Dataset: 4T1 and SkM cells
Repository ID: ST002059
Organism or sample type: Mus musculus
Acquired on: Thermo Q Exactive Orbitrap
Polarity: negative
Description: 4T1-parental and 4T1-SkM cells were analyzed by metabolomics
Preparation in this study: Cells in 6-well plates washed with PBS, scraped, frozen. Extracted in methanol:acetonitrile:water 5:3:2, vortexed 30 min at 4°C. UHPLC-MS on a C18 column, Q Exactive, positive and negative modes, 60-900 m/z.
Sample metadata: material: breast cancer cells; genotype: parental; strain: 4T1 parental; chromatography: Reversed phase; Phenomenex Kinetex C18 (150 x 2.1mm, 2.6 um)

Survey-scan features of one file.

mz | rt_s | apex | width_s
136.050 | 4 | 1.2e5 | 3
136.050 | 13 | 1.3e5 | 12
174.946 | 32 | 3.8e5 | 2
164.956 | 32 | 2.9e5 | 2
196.894 | 33 | 1.5e6 | 5
197.894 | 33 | 1.7e5 | 5
136.890 | 34 | 8.5e5 | 5
133.013 | 34 | 5.5e5 | 3
132.899 | 34 | 1.5e5 | 5
134.893 | 34 | 2.7e6 | 5
135.894 | 35 | 3.0e5 | 5
326.989 | 35 | 4.6e5 | 4
184.985 | 35 | 4.4e5 | 4
259.022 | 35 | 2.0e5 | 5
76.987 | 35 | 1.9e5 | 4
610.800 | 35 | 1.7e5 | 4
136.050 | 35 | 1.5e5 | 13
142.974 | 36 | 6.2e5 | 4
424.966 | 36 | 1.7e5 | 4
100.003 | 36 | 1.2e5 | 5
146.045 | 37 | 1.9e6 | 4
186.964 | 37 | 7.0e5 | 4
128.034 | 37 | 2.1e5 | 4
512.822 | 37 | 1.9e5 | 5
244.023 | 37 | 1.8e5 | 4
72.992 | 37 | 1.6e5 | 5
96.968 | 37 | 1.7e8 | 4
194.946 | 37 | 8.1e7 | 4
292.923 | 37 | 3.5e7 | 4
176.935 | 37 | 3.5e7 | 4
78.958 | 37 | 2.0e7 | 4
390.900 | 37 | 1.4e7 | 3
488.877 | 37 | 6.2e6 | 3
586.854 | 37 | 3.3e6 | 3
88.987 | 37 | 2.2e6 | 4
684.831 | 37 | 1.7e6 | 3
158.924 | 37 | 1.4e6 | 4
229.011 | 37 | 1.1e6 | 5
132.029 | 37 | 8.0e5 | 4
782.808 | 37 | 7.1e5 | 3
791.322 | 37 | 3.8e5 | 2
840.310 | 37 | 3.3e5 | 2
880.785 | 37 | 3.3e5 | 2
742.333 | 37 | 3.1e5 | 2
97.972 | 37 | 2.2e5 | 4
588.859 | 37 | 1.8e5 | 3
889.299 | 37 | 1.7e5 | 2
254.913 | 37 | 1.6e5 | 4
84.008 | 37 | 1.6e5 | 5
356.999 | 37 | 1.4e5 | 3
334.880 | 37 | 1.4e5 | 4
686.836 | 37 | 1.3e5 | 2
573.966 | 37 | 1.1e5 | 2
132.945 | 37 | 2.5e7 | 4
134.942 | 37 | 9.3e6 | 4
475.990 | 37 | 2.1e5 | 1
168.042 | 37 | 1.2e5 | 2
378.012 | 37 | 1.1e5 | 1
314.905 | 38 | 3.7e6 | 1
412.882 | 38 | 3.5e6 | 1
154.927 | 38 | 9.9e6 | 3
216.928 | 38 | 4.6e6 | 1
156.924 | 38 | 3.2e6 | 3
212.886 | 38 | 2.9e6 | 2
274.887 | 38 | 2.5e6 | 1
214.883 | 38 | 1.9e6 | 2
336.888 | 38 | 1.2e6 | 2
198.917 | 38 | 7.0e5 | 1
136.917 | 38 | 6.0e5 | 3
252.905 | 38 | 3.9e5 | 1
250.860 | 38 | 3.9e5 | 1
138.914 | 38 | 1.5e5 | 3
330.801 | 38 | 1.2e6 | 2
328.804 | 38 | 9.4e5 | 2
388.760 | 38 | 8.5e5 | 2
332.798 | 38 | 5.3e5 | 2
439.721 | 38 | 2.3e5 | 2
530.701 | 38 | 1.8e5 | 1
472.742 | 38 | 1.7e5 | 1
429.729 | 38 | 1.3e5 | 1
342.875 | 38 | 1.3e5 | 3
470.745 | 38 | 1.1e5 | 2
386.763 | 39 | 4.8e5 | 2
440.720 | 39 | 2.0e5 | 2
499.676 | 39 | 1.9e5 | 2
497.679 | 39 | 1.9e5 | 2
506.673 | 39 | 1.9e5 | 2
504.678 | 39 | 1.9e5 | 2
498.679 | 39 | 1.7e5 | 2
469.699 | 39 | 1.7e5 | 2
574.600 | 39 | 1.5e5 | 1
702.532 | 39 | 1.5e5 | 2
557.635 | 39 | 1.5e5 | 2
704.530 | 39 | 1.3e5 | 2
397.730 | 39 | 1.9e5 | 2
516.641 | 39 | 1.8e5 | 2
500.675 | 39 | 1.4e5 | 1
632.561 | 39 | 1.1e5 | 1
326.760 | 39 | 2.6e6 | 2
328.757 | 39 | 2.2e6 | 2
384.718 | 39 | 1.3e6 | 2
386.716 | 39 | 1.3e6 | 2
444.674 | 39 | 1.2e6 | 2
502.633 | 39 | 1.0e6 | 2
442.677 | 39 | 9.4e5 | 2
500.636 | 39 | 7.7e5 | 2
504.630 | 39 | 7.3e5 | 2
390.757 | 39 | 5.1e5 | 2
528.656 | 39 | 4.5e5 | 2
586.615 | 39 | 3.6e5 | 2
618.550 | 39 | 3.2e5 | 2
380.740 | 39 | 2.9e5 | 2
515.645 | 39 | 2.9e5 | 2
794.424 | 39 | 2.8e5 | 2
448.668 | 39 | 2.7e5 | 2
398.729 | 39 | 2.6e5 | 2
544.624 | 39 | 2.3e5 | 2
344.731 | 39 | 2.3e5 | 2
427.708 | 39 | 2.3e5 | 2
332.751 | 39 | 2.2e5 | 2
620.546 | 39 | 2.2e5 | 2
543.625 | 39 | 2.1e5 | 2
576.565 | 39 | 2.0e5 | 2
390.710 | 39 | 1.8e5 | 2
514.644 | 39 | 1.8e5 | 2
792.427 | 39 | 1.8e5 | 2
573.603 | 39 | 1.7e5 | 2
602.585 | 39 | 1.7e5 | 2
448.716 | 39 | 1.7e5 | 2
408.723 | 39 | 1.6e5 | 2
513.647 | 39 | 1.6e5 | 2
545.623 | 39 | 1.6e5 | 2
426.709 | 39 | 1.5e5 | 2
468.679 | 39 | 1.5e5 | 2
441.718 | 39 | 1.5e5 | 2
628.579 | 39 | 1.4e5 | 1
458.651 | 39 | 1.4e5 | 1
457.686 | 39 | 1.4e5 | 2
340.736 | 39 | 1.4e5 | 1
678.505 | 39 | 1.4e5 | 2
168.857 | 39 | 1.3e5 | 1
589.572 | 39 | 1.2e5 | 1
354.760 | 39 | 1.2e5 | 1
616.552 | 39 | 1.2e5 | 2
720.497 | 39 | 1.2e5 | 2
378.744 | 39 | 1.2e5 | 2
467.678 | 39 | 1.2e5 | 1
660.545 | 39 | 1.1e5 | 2
425.711 | 39 | 1.1e5 | 1
719.497 | 39 | 1.1e5 | 2
92.927 | 40 | 7.8e7 | 2
94.924 | 40 | 5.1e7 | 2
268.801 | 40 | 1.1e7 | 2
96.921 | 40 | 8.6e6 | 2
150.886 | 40 | 7.3e6 | 2
270.798 | 40 | 7.0e6 | 2
152.883 | 40 | 7.0e6 | 2
266.804 | 40 | 6.9e6 | 2
278.830 | 40 | 5.1e6 | 2
210.842 | 40 | 4.4e6 | 2
276.833 | 40 | 3.8e6 | 2
208.845 | 40 | 3.4e6 | 2
280.827 | 40 | 2.3e6 | 2
154.880 | 40 | 2.3e6 | 2
212.839 | 40 | 2.3e6 | 2
218.874 | 40 | 2.2e6 | 2
272.795 | 40 | 2.2e6 | 2
220.871 | 40 | 2.2e6 | 2
234.869 | 40 | 1.6e6 | 3
336.789 | 40 | 1.5e6 | 2
324.763 | 40 | 1.5e6 | 2
338.785 | 40 | 1.1e6 | 2
330.754 | 40 | 9.8e5 | 2
334.792 | 40 | 9.6e5 | 2
236.866 | 40 | 9.2e5 | 3
560.591 | 40 | 8.7e5 | 2
108.901 | 40 | 8.6e5 | 2
292.846 | 40 | 8.6e5 | 1
80.973 | 40 | 8.3e5 | 2
222.868 | 40 | 8.0e5 | 2
394.747 | 40 | 8.0e5 | 2
410.742 | 40 | 7.9e5 | 2
352.783 | 40 | 7.5e5 | 2
292.828 | 40 | 7.5e5 | 3
446.671 | 40 | 7.5e5 | 2
562.589 | 40 | 7.4e5 | 2
388.713 | 40 | 7.4e5 | 2
452.706 | 40 | 7.1e5 | 2
454.703 | 40 | 6.8e5 | 2
294.825 | 40 | 6.6e5 | 2
284.775 | 40 | 6.5e5 | 2
468.700 | 40 | 6.5e5 | 2
396.744 | 40 | 6.5e5 | 2
382.722 | 40 | 6.1e5 | 2
350.786 | 40 | 6.0e5 | 2
290.848 | 40 | 5.5e5 | 1
558.594 | 40 | 5.4e5 | 2
470.697 | 40 | 5.3e5 | 2
392.751 | 40 | 5.2e5 | 2
412.739 | 40 | 5.2e5 | 2
